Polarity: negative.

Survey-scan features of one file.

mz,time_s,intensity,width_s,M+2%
250.941,12,4.2e1,32,-
304.789,16,2.9e1,15,-
146.895,16,2.9e1,13,-
156.894,17,4.8e1,36,-
248.938,22,5.0e1,13,-
160.892,25,5.8e1,41,-
144.895,31,2.6e1,33,-
246.934,35,4.4e1,24,-
304.783,35,2.6e1,23,-
248.941,37,5.7e1,11,-
272.956,43,8.5e2,4,-
304.912,43,4.4e2,4,-
418.892,43,4.3e2,4,-
158.976,43,3.6e2,5,21
274.957,43,3.3e2,4,-
273.961,43,3.2e2,4,-
174.954,43,3.1e2,4,-
403.917,43,2.2e2,4,-
289.938,43,2.0e2,4,-
290.936,43,1.8e2,4,-
434.872,43,1.5e2,4,-
114.989,43,1.2e2,4,-
146.960,43,1.1e2,5,-
130.982,43,8.5e1,4,-
564.830,43,6.9e1,4,-
145.059,49,4.9e2,3,-
128.035,50,1.4e2,3,-
330.878,50,6.0e1,4,-
383.100,51,9.1e2,3,-
333.057,51,8.7e2,5,-
317.054,51,6.2e2,4,-
195.049,51,5.4e2,4,-
259.022,51,3.5e2,5,-
152.995,51,1.1e2,4,-
129.020,51,8.3e1,4,-
565.045,53,2.0e3,6,-
535.036,53,4.2e2,5,-
606.075,54,1.3e3,3,-
874.093,55,3.4e2,3,-
861.078,55,1.6e2,4,-
